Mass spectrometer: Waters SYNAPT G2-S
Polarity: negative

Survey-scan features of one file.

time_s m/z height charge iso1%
193 334.131 6.5e2 - -
193 317.160 5.8e2 - -
193 502.170 5.7e2 - -
193 261.134 5.4e2 - -
193 291.000 4.2e2 - -
194 158.061 6.2e3 - -
194 186.056 3.1e3 - -
194 508.218 2.6e3 1 34
194 461.070 2.4e3 1 26
194 324.014 2.4e3 - -
194 403.158 2.3e3 - -
194 256.028 1.8e3 - -
194 535.105 1.4e3 - -
194 256.119 1.3e3 - -
194 417.210 1.3e3 - -
194 405.210 1.2e3 - -
194 212.092 8.4e2 - -
194 501.125 7.7e2 - -
194 383.131 6.9e2 - -
194 350.996 5.9e2 - -
195 401.062 6.2e3 - -
195 195.114 5.7e3 - -
195 240.124 4.7e3 1 17
195 417.028 3.0e3 - -
195 346.132 1.6e3 - -
195 565.022 1.2e3 - -
195 291.090 1.1e3 - -
195 453.174 1.0e3 - -
195 585.214 9.2e2 - -
195 259.027 7.3e2 - -
195 285.040 7.0e2 - -
195 245.045 7.0e2 - -
195 559.107 4.2e2 - -
196 607.125 6.8e3 1 25
196 271.154 4.4e3 - -
196 359.170 3.4e3 - -
196 385.148 2.9e3 - -
196 705.090 1.6e3 - -
196 467.057 1.2e3 - -
196 391.137 1.0e3 - -
196 523.141 8.0e2 - -
196 635.120 7.7e2 - -
196 289.002 6.2e2 - -
196 447.094 5.0e2 - -
196 479.118 4.7e2 - -
197 267.029 5.3e3 - -
197 175.025 4.9e3 1 7
197 575.140 4.6e3 - -
197 113.024 4.5e3 - -
197 435.220 2.6e3 - -
197 541.026 1.9e3 - -
197 333.154 1.1e3 - -
197 193.035 1.1e3 - -
197 362.163 8.8e2 - -
197 301.164 8.4e2 - -
197 369.117 7.2e2 - -
197 348.111 5.7e2 - -
197 335.169 4.9e2 - -
198 433.112 5.0e3 1 16
198 389.180 1.4e3 1 24
198 238.071 1.2e3 - -
198 531.079 9.4e2 - -
198 577.151 9.0e2 - -
198 475.084 7.7e2 - -
198 395.132 5.1e2 - -
200 359.133 5.6e3 - -
200 258.134 3.1e3 - -
200 418.206 1.9e3 - -
200 276.090 1.8e3 - -
200 407.187 1.3e3 - -
200 399.128 1.0e3 - -
200 278.102 8.0e2 - -
200 375.165 7.9e2 - -
200 405.173 5.7e2 - -
200 447.219 5.3e2 - -
201 419.096 7.2e3 - -
201 216.909 3.0e3 - -
201 420.174 1.2e3 - -
201 388.012 9.8e2 - -
201 425.180 8.9e2 - -
201 194.927 8.8e2 - -
201 539.046 6.8e2 - -
201 477.101 6.2e2 - -
201 218.905 4.7e2 - -
201 336.857 4.3e2 - -
202 322.096 6.5e3 - -
202 237.040 5.9e3 1 13
202 497.067 3.8e3 - -
202 356.988 3.5e3 - -
202 478.075 2.4e3 1 35
202 240.978 1.2e3 - -
202 224.093 1.2e3 - -
202 336.965 1.1e3 - -
202 115.004 1.0e3 - -
202 429.210 8.8e2 - -
202 273.170 7.1e2 - -
202 372.959 6.8e2 - -
202 665.277 4.3e2 1 54
203 277.129 5.9e3 - -
203 597.121 5.0e3 1 30
203 502.014 4.5e3 1 31
203 388.178 2.4e3 - -
203 461.070 2.2e3 - -
203 248.093 2.1e3 - -
203 301.143 1.7e3 - -
203 383.131 1.6e3 - -
203 172.077 1.1e3 - -
203 132.049 1.1e3 - -
203 613.090 6.0e2 - -
203 407.191 5.9e2 - -
203 349.163 5.7e2 - -
203 382.188 5.1e2 - -
204 435.151 7.0e3 - -
204 461.106 6.1e3 1 21
204 326.030 3.9e3 1 13
204 421.159 3.4e3 1 27
204 377.195 3.2e3 1 30
204 113.025 2.7e3 - -
204 306.006 2.5e3 - -
204 218.049 2.4e3 - -
204 447.117 2.1e3 - -
204 201.113 2.1e3 - -
204 234.974 1.8e3 - -
204 345.154 1.5e3 - -
204 252.033 1.5e3 1 21
204 466.108 1.2e3 - -
204 378.081 1.1e3 - -
204 218.997 1.1e3 - -
204 320.057 1.0e3 - -
204 413.170 9.7e2 - -
204 334.093 7.1e2 - -
204 479.057 7.1e2 - -
204 275.022 5.8e2 - -
205 459.088 2.9e3 - -
205 331.138 2.4e3 - -
205 197.082 1.6e3 - -
205 497.129 1.6e3 - -
205 373.149 1.5e3 - -
205 505.133 1.4e3 - -
205 604.237 1.3e3 - -
205 415.028 9.9e2 - -
205 274.069 7.6e2 - -
205 563.171 7.2e2 - -
205 248.989 6.9e2 - -
205 255.122 6.0e2 - -
205 555.103 5.7e2 - -
205 397.148 5.3e2 - -
205 364.103 5.1e2 - -
205 322.011 5.1e2 - -
205 301.039 4.4e2 - -
205 391.153 4.3e2 - -
206 435.221 2.7e3 - -
206 321.154 2.4e3 - -
206 219.069 2.0e3 - -
206 441.174 1.2e3 - -
206 531.171 1.2e3 - -
206 337.998 1.1e3 - -
206 379.011 9.7e2 - -
206 449.200 8.9e2 - -
206 301.164 8.6e2 - -
206 483.150 5.5e2 - -
206 463.157 5.0e2 - -
206 525.159 4.7e2 - -
206 503.176 4.6e2 - -
207 405.211 6.7e3 1 23
207 347.170 5.9e3 1 20
207 577.116 4.1e3 1 26
207 185.082 1.8e3 - -
207 349.200 1.6e3 - -
207 362.161 1.4e3 - -
207 675.080 9.9e2 - -
207 330.840 9.3e2 - -
207 360.147 4.5e2 - -
207 419.155 4.3e2 - -
208 247.155 3.8e3 - -
208 248.096 2.3e3 - -
208 244.082 2.0e3 - -
208 508.218 2.0e3 1 29
208 282.134 1.9e3 - -
208 264.124 1.8e3 - -
208 523.121 1.5e3 1 29
208 285.039 1.1e3 - -
208 245.139 1.0e3 - -
208 317.195 7.8e2 - -
208 735.372 6.9e2 - -
208 517.155 6.3e2 - -
208 677.134 5.5e2 - -
208 283.154 5.0e2 - -
208 339.108 4.3e2 - -
209 291.090 3.6e3 - -
209 377.144 2.7e3 - -
209 489.101 2.2e3 - -
209 319.139 2.2e3 - -
209 265.144 2.1e3 - -
209 280.065 7.2e2 - -
209 415.157 5.4e2 - -
211 837.310 6.7e3 - -
211 797.388 4.7e3 1 37
211 485.166 3.7e3 1 18
211 283.129 1.7e3 - -
